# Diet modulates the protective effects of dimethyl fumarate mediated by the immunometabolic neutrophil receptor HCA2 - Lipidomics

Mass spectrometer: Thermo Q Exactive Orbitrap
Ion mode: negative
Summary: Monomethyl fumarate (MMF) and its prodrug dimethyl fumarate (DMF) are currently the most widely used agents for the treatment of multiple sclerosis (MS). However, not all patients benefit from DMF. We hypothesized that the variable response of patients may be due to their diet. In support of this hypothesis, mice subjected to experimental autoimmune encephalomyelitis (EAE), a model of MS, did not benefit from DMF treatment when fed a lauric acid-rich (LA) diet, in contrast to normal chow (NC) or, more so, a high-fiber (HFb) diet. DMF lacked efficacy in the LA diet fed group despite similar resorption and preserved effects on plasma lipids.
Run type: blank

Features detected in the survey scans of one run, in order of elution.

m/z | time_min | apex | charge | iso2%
647.861 | 36.38 | 2.3e4 | - | -
1766.953 | 36.38 | 2.2e4 | - | -
718.445 | 36.38 | 2.2e4 | - | -
662.382 | 36.38 | 2.1e4 | - | -
767.869 | 36.38 | 2.1e4 | - | -
1070.794 | 36.38 | 2.0e4 | - | -
673.449 | 36.38 | 2.0e4 | - | -
1082.809 | 36.41 | 2.7e4 | - | -
1108.895 | 36.41 | 2.4e4 | - | -
888.598 | 36.41 | 2.3e4 | - | -
1394.722 | 36.41 | 2.1e4 | - | -
928.680 | 36.41 | 1.9e4 | - | -
784.536 | 36.41 | 1.9e4 | - | -
1305.113 | 36.41 | 1.8e4 | - | -
850.904 | 36.43 | 2.2e4 | - | -
1041.040 | 36.45 | 3.2e4 | - | -
1137.786 | 36.45 | 2.4e4 | - | -
987.068 | 36.45 | 2.2e4 | - | -
1215.802 | 36.45 | 2.2e4 | - | -
1192.755 | 36.45 | 2.0e4 | - | -
1014.825 | 36.48 | 2.2e4 | - | -
1366.980 | 36.48 | 2.1e4 | - | -
919.081 | 36.48 | 2.0e4 | - | -
634.118 | 36.48 | 2.0e4 | - | -
353.201 | 36.48 | 1.8e4 | - | -
1126.897 | 36.50 | 2.5e4 | - | -
1466.972 | 36.50 | 2.2e4 | - | -
851.824 | 36.52 | 3.1e4 | - | -
855.835 | 36.52 | 3.1e4 | - | -
987.799 | 36.52 | 2.6e4 | - | -
1134.795 | 36.52 | 2.5e4 | - | -
1003.833 | 36.52 | 2.4e4 | - | -
714.929 | 36.52 | 2.3e4 | - | -
828.850 | 36.52 | 2.3e4 | - | -
760.862 | 36.52 | 2.3e4 | - | -
838.851 | 36.52 | 2.2e4 | - | -
701.445 | 36.52 | 2.1e4 | - | -
1386.683 | 36.52 | 2.1e4 | - | -
1212.993 | 36.52 | 1.7e4 | - | -
1326.731 | 36.54 | 2.6e4 | - | -
718.856 | 36.54 | 2.6e4 | - | -
812.603 | 36.54 | 2.1e4 | - | -
718.764 | 36.54 | 1.8e4 | - | -
919.810 | 36.56 | 2.3e4 | - | -
1128.751 | 36.56 | 2.3e4 | - | -
742.874 | 36.56 | 2.2e4 | - | -
342.825 | 36.56 | 2.0e4 | - | -
555.840 | 36.56 | 1.7e4 | - | -
604.919 | 36.56 | 1.7e4 | - | -
1124.767 | 36.58 | 2.3e4 | - | -
715.848 | 36.58 | 2.3e4 | - | -
834.909 | 36.58 | 2.0e4 | - | -
439.102 | 36.58 | 1.8e4 | - | -
448.873 | 36.61 | 2.3e4 | - | -
788.813 | 36.61 | 2.0e4 | - | -
1400.702 | 36.61 | 1.7e4 | - | -
670.732 | 36.63 | 4.9e4 | - | -
553.840 | 36.63 | 4.6e4 | - | -
586.868 | 36.63 | 2.9e4 | - | -
716.463 | 36.63 | 2.6e4 | - | -
519.150 | 36.63 | 2.5e4 | - | -
583.870 | 36.63 | 2.4e4 | - | -
366.906 | 36.65 | 6.2e4 | 1 | -
643.852 | 36.65 | 5.2e4 | - | -
673.744 | 36.65 | 4.3e4 | - | -
656.717 | 36.65 | 3.6e4 | - | -
639.859 | 36.65 | 2.7e4 | - | -
636.760 | 36.65 | 2.0e4 | - | -
910.677 | 36.65 | 1.7e4 | - | -
503.882 | 36.68 | 6.6e4 | - | -
1092.843 | 36.72 | 7.1e4 | - | -
1296.806 | 36.72 | 6.7e4 | - | -
1169.784 | 36.72 | 6.3e4 | - | -
1204.775 | 36.72 | 6.1e4 | - | -
1165.991 | 36.72 | 4.7e4 | - | -
398.951 | 36.72 | 4.3e4 | - | -
1032.811 | 36.72 | 3.6e4 | - | -
974.825 | 36.72 | 3.5e4 | - | -
383.982 | 36.76 | 7.1e4 | - | -
740.850 | 36.76 | 6.3e4 | - | -
1188.801 | 36.76 | 5.8e4 | - | -
968.819 | 36.76 | 5.4e4 | - | -
604.873 | 36.76 | 4.8e4 | - | -
1409.742 | 36.76 | 4.5e4 | - | -
1766.954 | 36.76 | 4.3e4 | - | -
1566.965 | 36.76 | 4.0e4 | - | -
1042.808 | 36.80 | 2.5e4 | - | -
876.833 | 36.83 | 6.0e4 | - | -
848.866 | 36.83 | 5.6e4 | - | -
1280.758 | 36.83 | 4.1e4 | - | -
970.826 | 36.85 | 6.0e4 | - | -
780.878 | 36.85 | 5.2e4 | - | -
644.902 | 36.85 | 4.1e4 | - | -
562.899 | 36.85 | 4.1e4 | - | -
944.820 | 36.85 | 3.9e4 | - | -
934.793 | 36.85 | 3.5e4 | - | -
866.804 | 36.85 | 3.3e4 | - | -
809.852 | 36.85 | 2.6e4 | - | -
718.858 | 36.87 | 5.4e4 | - | -
786.846 | 36.87 | 4.3e4 | - | -
